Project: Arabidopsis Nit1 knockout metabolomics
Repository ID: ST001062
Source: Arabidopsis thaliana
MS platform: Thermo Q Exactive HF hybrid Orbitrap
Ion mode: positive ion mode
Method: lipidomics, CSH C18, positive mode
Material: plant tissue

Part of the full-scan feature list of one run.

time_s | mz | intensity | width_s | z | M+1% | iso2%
217 | 366.2643 | 8.9e5 | 16 | 1 | 25 | -
217 | 819.4878 | 7.7e5 | 2 | 1 | 47 | -
217 | 791.5645 | 7.1e5 | 2 | - | - | -
217 | 776.5236 | 7.0e5 | 2 | 1 | 50 | -
217 | 567.4205 | 6.1e5 | 5 | - | - | -
217 | 324.3266 | 4.6e5 | 2 | - | - | -
217 | 551.3933 | 4.3e5 | 1 | - | - | -
217 | 774.5656 | 4.3e6 | 2 | 1 | 48 | 10
217 | 842.5552 | 3.7e6 | 5 | 1 | 50 | 12
217 | 845.5035 | 3.7e6 | 2 | 1 | 58 | 16
217 | 597.4135 | 3.5e6 | 2 | 1 | 36 | 8
217 | 784.5135 | 3.4e6 | 2 | 1 | 44 | 13
217 | 395.3677 | 2.2e6 | 2 | 1 | 29 | -
217 | 592.4579 | 2.1e6 | 2 | 1 | 40 | -
217 | 595.4728 | 1.9e6 | 2 | 1 | 46 | 10
217 | 840.5470 | 1.9e6 | 3 | 1 | 56 | -
217 | 789.4694 | 1.3e6 | 2 | 1 | 40 | 11
217 | 814.5617 | 1.3e6 | 8 | 1 | 37 | -
217 | 796.5472 | 9.9e5 | 2 | 1 | 41 | -
217 | 864.5368 | 6.9e5 | 3 | 1 | 58 | -
217 | 1171.8366 | 6.7e5 | 2 | 1 | 90 | -
217 | 756.5539 | 5.0e5 | 2 | - | - | -
218 | 694.5029 | 1.2e6 | 3 | 1 | 35 | 11
218 | 463.3788 | 4.7e5 | 2 | - | - | -
218 | 806.5084 | 2.5e6 | 3 | 1 | 47 | 15
218 | 708.4611 | 1.6e6 | 2 | 1 | 52 | -
218 | 811.4631 | 6.6e5 | 3 | 1 | 46 | 20
218 | 617.4422 | 2.2e6 | 2 | 1 | 43 | 9
218 | 657.4347 | 1.9e6 | 2 | 1 | 30 | 9
218 | 533.3845 | 1.2e6 | 3 | 1 | 48 | -
218 | 826.5969 | 8.8e5 | 4 | 1 | 48 | 9
218 | 430.8047 | 4.5e5 | 3 | 2 | 79 | -
219 | 762.5165 | 4.1e6 | 3 | 1 | 52 | -
219 | 680.5110 | 6.2e5 | 3 | 1 | 50 | -
220 | 545.4573 | 2.3e6 | 2 | 1 | 42 | 10
220 | 822.5142 | 1.8e6 | 2 | 1 | 48 | 12
220 | 827.4695 | 1.2e6 | 2 | 1 | 38 | -
220 | 131.1625 | 1.1e6 | 26 | - | - | -
220 | 805.4876 | 9.0e5 | 2 | - | - | -
220 | 794.5330 | 7.2e5 | 3 | 1 | 61 | -
220 | 804.5400 | 4.9e5 | 2 | 1 | 45 | -
220 | 772.5497 | 3.6e6 | 3 | 1 | 42 | -
220 | 832.5259 | 1.8e6 | 3 | 1 | 43 | -
220 | 688.4925 | 1.6e6 | 3 | 1 | 45 | 11
220 | 217.0888 | 9.3e5 | 34 | - | - | -
220 | 383.4001 | 7.6e5 | 3 | 1 | 35 | -
220 | 159.0305 | 7.0e5 | 24 | - | - | -
220 | 479.3737 | 5.7e5 | 3 | 1 | 28 | -
221 | 675.6775 | 4.6e6 | 2 | 1 | 50 | 11
221 | 810.5264 | 2.3e6 | 3 | 1 | 38 | 21
221 | 776.5239 | 1.5e6 | 3 | 1 | 66 | -
221 | 950.6369 | 1.1e6 | 4 | 1 | 59 | 20
221 | 394.7760 | 9.7e5 | 3 | 2 | 45 | -
221 | 382.3796 | 5.8e5 | 2 | - | - | -
221 | 476.3292 | 4.9e5 | 2 | - | - | -
221 | 652.4795 | 4.3e5 | 1 | - | - | -
221 | 820.5500 | 4.8e6 | 2 | 1 | 49 | 21
221 | 410.7786 | 2.9e6 | 3 | 2 | 49 | -
221 | 425.8019 | 2.6e6 | 4 | 2 | 50 | -
221 | 236.1678 | 2.1e6 | 55 | 1 | 9 | -
221 | 845.5035 | 2.1e6 | 3 | 1 | 44 | -
221 | 571.4370 | 1.9e6 | 2 | 1 | 36 | -
221 | 571.4730 | 1.7e6 | 3 | 1 | 41 | -
221 | 770.5339 | 1.5e6 | 3 | 1 | 49 | -
221 | 848.5298 | 1.5e6 | 3 | 1 | 42 | 17
221 | 799.5689 | 8.6e5 | 6 | - | - | -
221 | 890.5888 | 7.9e5 | 3 | 1 | 55 | -
221 | 800.5435 | 7.4e5 | 3 | 1 | 67 | -
221 | 831.5030 | 6.5e5 | 3 | - | - | -
221 | 853.4855 | 6.2e5 | 3 | 1 | 46 | -
221 | 806.5341 | 5.6e5 | 6 | - | - | -
221 | 432.3841 | 5.4e5 | 2 | - | - | -
221 | 413.3781 | 4.6e5 | 4 | - | - | -
221 | 874.5587 | 4.5e5 | 3 | 1 | 36 | -
222 | 589.4837 | 2.1e6 | 3 | 1 | 37 | 9
222 | 840.5465 | 1.9e6 | 3 | 1 | 43 | -
222 | 786.5747 | 1.8e6 | 2 | 1 | 45 | -
222 | 957.5562 | 1.4e6 | 3 | 1 | 61 | 27
222 | 952.5999 | 1.0e6 | 3 | 1 | 44 | -
222 | 796.5476 | 9.0e5 | 3 | 1 | 48 | -
222 | 607.4941 | 4.5e5 | 2 | - | - | -
222 | 791.5287 | 4.2e6 | 3 | 1 | 47 | 16
222 | 783.4797 | 2.6e6 | 3 | 1 | 46 | 13
222 | 778.5237 | 1.9e6 | 3 | 1 | 44 | 14
222 | 834.5513 | 1.6e6 | 3 | 1 | 48 | 25
222 | 395.3677 | 1.4e6 | 4 | 1 | 34 | -
222 | 714.5082 | 1.0e6 | 3 | 1 | 38 | 7
222 | 805.4603 | 6.2e5 | 2 | 1 | 46 | -
222 | 569.4577 | 5.9e5 | 3 | 1 | 43 | -
222 | 281.1653 | 5.5e5 | 35 | - | - | -
222 | 758.4983 | 1.0e6 | 4 | 1 | 48 | 17
222 | 407.7837 | 5.2e5 | 4 | 2 | 51 | -
222 | 763.4542 | 5.1e5 | 4 | - | - | -
222 | 789.5122 | 4.5e5 | 3 | 1 | 41 | -
223 | 214.0803 | 1.3e6 | 23 | - | - | -
223 | 214.1021 | 1.2e6 | 14 | - | - | -
223 | 232.1198 | 1.2e6 | 27 | - | - | -
223 | 131.1626 | 1.1e6 | 3 | - | - | -
223 | 435.3474 | 1.0e6 | 3 | - | - | -
223 | 786.5074 | 7.4e5 | 2 | - | - | -
223 | 787.4996 | 6.5e5 | 2 | 1 | 39 | -
223 | 160.0230 | 4.6e5 | 34 | - | - | -
223 | 702.2149 | 2.3e6 | 2 | 1 | 67 | 49
223 | 879.7219 | 1.2e6 | 2 | - | - | -
223 | 409.7812 | 8.8e5 | 3 | 2 | 50 | -
223 | 451.3553 | 7.2e5 | 2 | - | - | -
223 | 461.3634 | 5.3e5 | 3 | 1 | 30 | -
224 | 945.5559 | 3.5e6 | 2 | 1 | 61 | 25
224 | 863.4963 | 3.2e6 | 3 | 1 | 50 | 13
224 | 798.5653 | 1.7e6 | 7 | - | - | -
224 | 401.7837 | 1.1e6 | 4 | 2 | 38 | -
224 | 130.0653 | 1.1e6 | 3 | - | - | -
224 | 885.4777 | 8.1e5 | 2 | 1 | 39 | -
224 | 782.5355 | 5.8e5 | 6 | - | - | -
224 | 187.0577 | 5.6e5 | 24 | - | - | -
224 | 940.6006 | 4.2e6 | 2 | 1 | 60 | 19
224 | 505.4007 | 6.6e5 | 3 | - | - | -
224 | 730.5031 | 1.3e6 | 2 | 1 | 43 | -
224 | 810.5628 | 7.7e5 | 5 | 1 | 36 | -
224 | 188.0550 | 5.1e5 | 24 | - | - | -
225 | 857.5191 | 4.0e6 | 3 | - | - | -
225 | 403.3002 | 5.9e5 | 4 | 1 | 41 | -
225 | 465.4096 | 5.8e5 | 3 | 1 | 35 | -
225 | 352.3578 | 4.9e5 | 3 | - | - | -
225 | 879.5009 | 2.1e6 | 3 | 1 | 49 | 19
225 | 533.4148 | 5.0e5 | 4 | 1 | 40 | -
226 | 751.5737 | 4.6e6 | 3 | 2 | 86 | -
226 | 772.5497 | 2.5e6 | 2 | 1 | 44 | -
226 | 726.5079 | 1.8e6 | 4 | 1 | 46 | 10
226 | 404.3740 | 1.6e6 | 2 | - | - | -
226 | 387.3472 | 1.2e6 | 2 | - | - | -
226 | 389.1348 | 9.8e5 | 3 | - | - | -
226 | 567.4206 | 9.3e5 | 4 | - | - | -
226 | 613.4270 | 9.2e5 | 4 | 1 | 35 | -
226 | 646.4450 | 8.1e5 | 3 | 1 | 40 | -
226 | 684.4306 | 7.1e5 | 3 | 1 | 46 | -
226 | 776.5810 | 6.3e5 | 2 | - | - | -
226 | 667.4327 | 4.9e5 | 3 | 1 | 39 | -
226 | 808.5501 | 3.7e6 | 5 | 1 | 51 | -
226 | 337.2741 | 3.1e6 | 2 | 1 | 26 | -
226 | 767.4709 | 2.9e6 | 2 | 1 | 49 | -
226 | 306.2794 | 2.5e6 | 3 | 1 | 17 | -
226 | 860.6021 | 1.7e6 | 5 | 1 | 63 | 18
226 | 784.5128 | 1.2e6 | 2 | 1 | 41 | -
226 | 409.3294 | 1.2e6 | 3 | 1 | 38 | -
226 | 722.5139 | 1.0e6 | 2 | 1 | 46 | -
226 | 757.5509 | 9.1e5 | 2 | 1 | 40 | -
226 | 832.6071 | 8.8e5 | 4 | 1 | 53 | -
226 | 816.5388 | 7.7e5 | 5 | 1 | 61 | -
226 | 595.4729 | 7.3e5 | 3 | 1 | 42 | -
226 | 519.4052 | 7.0e5 | 2 | 1 | 38 | -
226 | 507.0604 | 6.2e5 | 3 | 3 | 58 | -
227 | 214.0743 | 5.2e5 | 10 | - | - | -
227 | 383.3676 | 4.6e6 | 3 | 1 | 34 | 5
227 | 404.7784 | 1.8e6 | 4 | 2 | 47 | -
227 | 408.7734 | 7.9e5 | 4 | 2 | 35 | -
227 | 820.5226 | 7.1e5 | 2 | - | - | -
227 | 206.0895 | 6.8e5 | 55 | - | - | -
227 | 580.4579 | 4.8e6 | 3 | 1 | 38 | 10
227 | 559.4365 | 3.9e6 | 2 | 1 | 39 | 8
227 | 585.4121 | 3.7e6 | 3 | 1 | 40 | 9
227 | 776.5235 | 1.2e6 | 5 | 1 | 57 | -
227 | 766.5489 | 1.1e6 | 2 | 1 | 47 | -
227 | 559.4725 | 1.1e6 | 3 | 1 | 34 | -
227 | 796.5494 | 1.0e6 | 3 | 1 | 46 | -
227 | 489.3942 | 9.3e5 | 3 | 1 | 35 | -
227 | 734.4987 | 8.4e5 | 3 | 1 | 32 | -
227 | 1147.8370 | 8.0e5 | 3 | 1 | 84 | 25
227 | 545.4565 | 7.2e5 | 2 | 1 | 29 | -
227 | 307.2273 | 5.9e5 | 2 | - | - | -
227 | 233.1124 | 5.0e5 | 18 | - | - | -
227 | 185.8644 | 4.8e5 | 2 | - | - | -
228 | 759.4447 | 1.0e6 | 2 | 1 | 47 | -
228 | 657.5670 | 7.5e5 | 3 | 1 | 45 | -
228 | 836.5296 | 7.0e5 | 2 | 1 | 54 | -
228 | 841.4844 | 4.4e5 | 2 | 1 | 59 | -
228 | 782.4976 | 2.4e6 | 3 | 1 | 51 | -
228 | 604.4001 | 1.4e6 | 2 | 1 | 44 | -
228 | 214.0994 | 9.1e5 | 8 | - | - | -
228 | 957.5560 | 6.3e5 | 3 | 1 | 55 | -
229 | 301.1411 | 2.5e6 | 4 | 1 | 14 | -
229 | 413.2665 | 1.1e6 | 4 | 1 | 25 | -
229 | 632.3952 | 6.5e5 | 3 | 1 | 41 | -
229 | 804.4805 | 5.1e5 | 2 | - | - | -
229 | 760.5128 | 4.3e5 | 4 | 1 | 60 | -
229 | 571.4721 | 4.2e5 | 4 | 1 | 36 | -
229 | 441.2978 | 4.2e6 | 3 | 1 | 26 | 5
229 | 780.5946 | 3.9e6 | 3 | 2 | 82 | -
229 | 464.3738 | 3.0e6 | 4 | 1 | 33 | 5
229 | 506.4211 | 1.9e6 | 6 | 1 | 35 | -
229 | 421.3222 | 1.5e6 | 6 | 1 | 13 | -
229 | 597.4132 | 1.5e6 | 2 | 1 | 40 | -
229 | 800.5801 | 1.0e6 | 3 | 1 | 44 | 19
229 | 526.4075 | 9.2e5 | 3 | 3 | 94 | -
229 | 840.5373 | 7.3e5 | 3 | 1 | 45 | -
229 | 770.5335 | 5.1e5 | 4 | 1 | 49 | -
230 | 884.5564 | 1.7e6 | 2 | 1 | 42 | 23
230 | 804.5397 | 1.7e6 | 3 | 1 | 52 | -
230 | 188.1274 | 1.2e6 | 3 | - | - | -
230 | 188.1328 | 7.1e5 | 3 | - | - | -
